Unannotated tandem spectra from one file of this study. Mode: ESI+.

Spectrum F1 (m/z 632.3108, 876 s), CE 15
632.310 (100)
526.018 (5)
511.290 (23)
507.227 (8)
451.279 (6)
448.531 (6)
396.241 (6)
313.813 (5)
305.185 (9)
244.055 (5)

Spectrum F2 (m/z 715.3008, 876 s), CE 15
715.300 (100)
713.277 (4)
676.899 (5)
671.974 (5)
539.268 (97)
508.687 (4)
406.077 (4)
403.244 (5)
316.228 (4)
268.876 (4)
208.826 (4)
189.146 (4)
145.055 (3)

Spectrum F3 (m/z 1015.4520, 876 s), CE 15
984.414 (5)
751.716 (4)
565.969 (5)
542.382 (5)
519.220 (100)
508.157 (3)
357.110 (5)
351.893 (4)
280.228 (5)
267.210 (4)
231.913 (4)
223.058 (5)
211.095 (4)
178.228 (6)
138.947 (4)
136.925 (5)
114.887 (4)
86.003 (3)

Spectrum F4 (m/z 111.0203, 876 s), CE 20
100.011 (7)
98.962 (2)
97.010 (27)
95.012 (5)
88.005 (100)
86.018 (2)
78.999 (4)
77.013 (16)
68.008 (11)
61.040 (3)
60.045 (2)
56.965 (5)

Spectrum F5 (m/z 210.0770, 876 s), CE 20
210.076 (3)
200.919 (5)
187.007 (3)
186.983 (31)
182.869 (3)
182.092 (3)
170.893 (2)
168.972 (18)
164.082 (3)
164.023 (6)
158.988 (28)
124.969 (3)
121.029 (100)
114.067 (2)
101.926 (2)
74.078 (3)

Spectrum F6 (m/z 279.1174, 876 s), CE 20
279.120 (4)
251.081 (25)
249.042 (4)
233.070 (100)
226.085 (8)
207.054 (11)
205.016 (3)
204.072 (45)
189.044 (8)
184.027 (4)
182.059 (65)
174.006 (3)
163.028 (3)
160.046 (83)
149.023 (19)
147.038 (20)
138.033 (46)
89.060 (13)

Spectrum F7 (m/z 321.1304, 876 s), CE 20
321.130 (100)
303.161 (17)
277.096 (9)
275.853 (8)
275.057 (6)
274.855 (9)
262.107 (8)
257.842 (6)
256.908 (12)
256.844 (11)
251.058 (5)
221.153 (9)
203.143 (7)
197.133 (5)
192.979 (5)
191.133 (5)
185.132 (7)
143.094 (5)

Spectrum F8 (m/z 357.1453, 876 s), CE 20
338.666 (3)
333.134 (3)
315.124 (14)
313.155 (7)
311.114 (5)
296.129 (7)
294.149 (3)
290.104 (7)
289.144 (23)
272.094 (32)
271.133 (100)
253.123 (28)
223.062 (3)
218.993 (2)
184.958 (3)
181.120 (4)
181.086 (14)
144.109 (3)

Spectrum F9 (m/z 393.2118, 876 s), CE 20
393.210 (100)
218.051 (1)
217.084 (2)
217.048 (25)
182.089 (1)
181.086 (1)
178.229 (1)
164.079 (1)

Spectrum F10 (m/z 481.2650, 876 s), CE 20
481.262 (100)
437.865 (1)
405.960 (1)
366.071 (1)
361.973 (1)
329.713 (1)
263.168 (1)
262.814 (1)
146.961 (1)

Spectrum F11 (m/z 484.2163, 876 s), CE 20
459.758 (2)
318.705 (2)
308.186 (100)
220.169 (2)
150.907 (2)
121.085 (2)
115.102 (2)
102.114 (2)

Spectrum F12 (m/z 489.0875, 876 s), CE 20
489.088 (100)
438.119 (2)
418.994 (2)
402.056 (24)
400.039 (2)
383.442 (2)
359.254 (2)
313.198 (2)
313.106 (5)
313.069 (3)
248.910 (2)
234.957 (1)
213.123 (2)
201.141 (2)
128.917 (2)
91.057 (2)
66.086 (2)

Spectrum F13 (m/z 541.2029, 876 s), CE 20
541.203 (100)
506.277 (3)
490.368 (3)
475.105 (3)
472.840 (3)
416.905 (3)
399.019 (3)
365.170 (85)
310.288 (3)
287.827 (3)
285.185 (8)
263.990 (3)
239.180 (5)
233.959 (3)
221.003 (23)
208.091 (3)
178.227 (12)
162.152 (4)

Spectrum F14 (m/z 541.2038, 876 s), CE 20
541.203 (94)
470.830 (6)
365.170 (100)
365.126 (7)
356.282 (7)
352.206 (7)
332.211 (6)
265.303 (6)
242.208 (6)
239.180 (6)
221.003 (12)
219.226 (7)
194.048 (6)
178.227 (15)
146.183 (6)
141.869 (6)
133.820 (7)
68.080 (7)

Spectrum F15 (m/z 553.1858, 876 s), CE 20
553.186 (100)
498.794 (3)
456.876 (4)
439.110 (4)
436.097 (3)
426.048 (2)
426.016 (4)
383.450 (3)
376.750 (3)
299.945 (3)
178.226 (11)
169.859 (3)
156.011 (3)
115.928 (2)
50.992 (4)

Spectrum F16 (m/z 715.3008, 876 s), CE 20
715.301 (17)
539.268 (100)
178.227 (5)

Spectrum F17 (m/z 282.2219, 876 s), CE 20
282.222 (100)
89.060 (1)

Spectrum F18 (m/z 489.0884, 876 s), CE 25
489.087 (100)
471.042 (4)
466.962 (4)
463.384 (4)
402.055 (66)
400.039 (10)
389.742 (5)
373.040 (5)
355.992 (4)
353.125 (4)
313.198 (5)
313.106 (14)
313.068 (4)
283.899 (4)
254.059 (6)
236.035 (5)
227.078 (4)
116.004 (4)

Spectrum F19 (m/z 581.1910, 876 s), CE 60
377.163 (9)
359.154 (14)
341.142 (18)
313.147 (10)
190.986 (9)
189.007 (16)
186.991 (8)
177.007 (10)
170.997 (21)
162.992 (70)
158.997 (16)
144.981 (100)
126.970 (30)
116.986 (16)
102.970 (13)
98.975 (20)
84.960 (39)
56.965 (40)

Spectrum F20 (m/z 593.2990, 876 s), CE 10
593.299 (100)
515.263 (7)
459.255 (6)
288.134 (17)
251.874 (6)
178.228 (10)
166.197 (5)

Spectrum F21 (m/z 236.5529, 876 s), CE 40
206.047 (4)
190.985 (6)
189.005 (7)
176.069 (13)
172.975 (3)
170.995 (7)
146.995 (3)
134.995 (4)
132.080 (10)
131.068 (7)
130.064 (100)
128.985 (4)
116.985 (14)
98.975 (28)
97.028 (8)
85.028 (3)
73.029 (4)
56.965 (22)

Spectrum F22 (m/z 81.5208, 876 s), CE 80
64.942 (5)
63.942 (100)
56.965 (10)

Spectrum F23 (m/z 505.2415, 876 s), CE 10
505.241 (100)

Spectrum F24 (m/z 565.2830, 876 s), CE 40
565.283 (100)
531.322 (3)
430.201 (3)
341.091 (4)
251.139 (4)
193.184 (2)
180.045 (2)
161.205 (3)
92.934 (3)
83.064 (3)

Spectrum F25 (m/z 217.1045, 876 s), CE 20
217.105 (100)

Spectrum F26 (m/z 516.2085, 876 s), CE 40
413.887 (3)
340.176 (21)
340.096 (4)
308.150 (3)
295.141 (5)
276.162 (3)
261.113 (7)
250.107 (6)
226.108 (100)
214.108 (6)
208.097 (22)
194.118 (4)
194.082 (8)
193.074 (4)
181.074 (5)
172.103 (3)
113.023 (3)
85.029 (4)

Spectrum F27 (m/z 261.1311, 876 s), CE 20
261.131 (100)

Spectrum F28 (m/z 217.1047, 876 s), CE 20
217.105 (100)

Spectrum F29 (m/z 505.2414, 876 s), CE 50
469.478 (4)
421.328 (4)
293.997 (4)
276.987 (4)
265.158 (4)
240.150 (4)
239.179 (5)
185.042 (100)
134.881 (2)
105.070 (6)
103.039 (5)
101.914 (4)
87.097 (4)
69.053 (4)
62.024 (2)
54.035 (2)

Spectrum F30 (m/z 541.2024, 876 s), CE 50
418.112 (5)
394.810 (5)
365.170 (100)
352.077 (5)
245.830 (5)
222.168 (6)
221.003 (12)
177.033 (3)
158.053 (6)
157.101 (5)
120.142 (5)
116.992 (12)
114.980 (6)
104.992 (11)
70.925 (3)
57.055 (3)

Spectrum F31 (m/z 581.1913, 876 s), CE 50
413.184 (28)
395.174 (23)
377.163 (16)
359.153 (40)
341.142 (48)
232.996 (15)
190.986 (15)
189.007 (33)
186.992 (25)
178.226 (22)
170.997 (27)
162.991 (98)
158.997 (25)
144.981 (100)
126.970 (29)
116.986 (14)
84.960 (33)
56.965 (25)

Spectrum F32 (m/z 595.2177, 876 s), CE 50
239.180 (5)
233.008 (10)
214.997 (4)
205.013 (50)
190.987 (7)
187.003 (100)
177.968 (5)
177.019 (4)
162.992 (39)
159.008 (12)
158.997 (6)
144.981 (54)
135.008 (5)
128.986 (4)
126.970 (19)
116.997 (7)
98.987 (5)
98.975 (4)

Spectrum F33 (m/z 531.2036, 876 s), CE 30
531.203 (100)
515.541 (2)
473.199 (7)
445.683 (2)
441.934 (2)
394.438 (2)
355.202 (3)
355.167 (12)
340.692 (2)
337.832 (2)
325.260 (2)
309.042 (2)
275.298 (1)
184.089 (2)
178.227 (2)
174.227 (2)
140.173 (2)
99.094 (2)

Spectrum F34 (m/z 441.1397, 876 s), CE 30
265.142 (2)
265.106 (6)
215.844 (2)
137.060 (100)
129.055 (19)
51.067 (2)

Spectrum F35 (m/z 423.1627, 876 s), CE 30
423.163 (100)
365.157 (4)
247.130 (16)
247.095 (11)
246.112 (2)
229.097 (4)
229.083 (5)
228.101 (3)
205.086 (5)
201.102 (2)
195.137 (3)
177.127 (2)

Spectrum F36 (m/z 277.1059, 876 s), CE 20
277.107 (100)
259.133 (1)
259.116 (3)
251.081 (5)
239.060 (1)
236.038 (1)
235.170 (4)
233.070 (19)
231.175 (1)
218.027 (3)
209.001 (1)
207.054 (7)
189.044 (5)
167.975 (1)
163.028 (4)
146.097 (3)

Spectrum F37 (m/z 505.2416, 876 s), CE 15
505.241 (100)

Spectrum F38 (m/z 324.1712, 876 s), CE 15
324.171 (100)
301.096 (1)
283.085 (1)

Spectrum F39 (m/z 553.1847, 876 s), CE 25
553.185 (100)

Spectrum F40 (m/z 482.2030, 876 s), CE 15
482.203 (27)
379.103 (31)
306.170 (15)
203.070 (100)

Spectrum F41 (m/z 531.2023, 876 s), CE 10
531.202 (100)
511.196 (1)

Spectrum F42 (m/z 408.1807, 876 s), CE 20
408.180 (100)
390.169 (11)
349.024 (1)
327.082 (7)
321.028 (1)
293.034 (4)
269.033 (2)
251.022 (2)
233.078 (1)
195.123 (1)
194.092 (4)

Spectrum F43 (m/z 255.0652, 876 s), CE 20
255.065 (100)
240.089 (1)

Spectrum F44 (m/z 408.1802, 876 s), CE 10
408.180 (100)
408.044 (7)

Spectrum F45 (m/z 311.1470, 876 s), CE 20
311.147 (100)
293.138 (2)
293.107 (2)
293.059 (4)
288.929 (1)
283.169 (4)
265.159 (2)
239.179 (1)

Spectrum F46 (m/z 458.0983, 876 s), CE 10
458.098 (61)
337.078 (100)
189.040 (4)
178.228 (3)

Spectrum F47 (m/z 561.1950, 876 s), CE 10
561.195 (100)
385.163 (14)

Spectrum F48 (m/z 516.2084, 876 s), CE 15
516.208 (100)
340.175 (17)
340.095 (1)

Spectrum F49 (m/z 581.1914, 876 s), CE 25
553.196 (19)
493.175 (100)
475.164 (39)
473.185 (9)
465.180 (40)
447.169 (42)
437.186 (32)
423.170 (12)
405.158 (14)
279.003 (59)
260.992 (88)
251.008 (9)
242.981 (8)
232.997 (41)
214.986 (21)
186.991 (16)
180.981 (9)
170.996 (9)

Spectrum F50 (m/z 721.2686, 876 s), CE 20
526.291 (13)
525.288 (100)

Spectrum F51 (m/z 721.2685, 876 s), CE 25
526.291 (12)
525.288 (100)

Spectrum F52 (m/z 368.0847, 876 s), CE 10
368.389 (1)
368.216 (1)
368.196 (3)
368.135 (4)
368.113 (1)
368.085 (100)

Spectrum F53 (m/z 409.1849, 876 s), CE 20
409.184 (100)
349.023 (2)
339.040 (1)
321.029 (2)
311.043 (3)
293.034 (6)
269.034 (5)
251.023 (4)
233.116 (3)
233.080 (3)
178.226 (1)

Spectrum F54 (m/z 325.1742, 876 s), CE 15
182.081 (100)
164.070 (19)
126.091 (8)

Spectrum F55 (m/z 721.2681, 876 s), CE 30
526.291 (13)
525.287 (100)

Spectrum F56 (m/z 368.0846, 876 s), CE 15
368.085 (100)
192.102 (1)

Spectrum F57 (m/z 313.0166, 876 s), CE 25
290.996 (5)
290.000 (5)
272.984 (3)
271.990 (6)
269.124 (3)
266.984 (27)
266.911 (5)
249.977 (2)
248.974 (100)
248.900 (8)
230.963 (31)
220.905 (3)
212.952 (3)
210.005 (6)
191.995 (3)
185.011 (11)
167.001 (5)
91.053 (3)

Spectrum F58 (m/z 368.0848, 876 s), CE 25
368.085 (100)
350.074 (5)
323.176 (2)
192.102 (1)
174.100 (1)

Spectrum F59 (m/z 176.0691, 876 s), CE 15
176.069 (9)
130.064 (100)

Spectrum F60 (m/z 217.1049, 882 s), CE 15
217.105 (100)

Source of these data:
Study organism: Homo sapiens
Study: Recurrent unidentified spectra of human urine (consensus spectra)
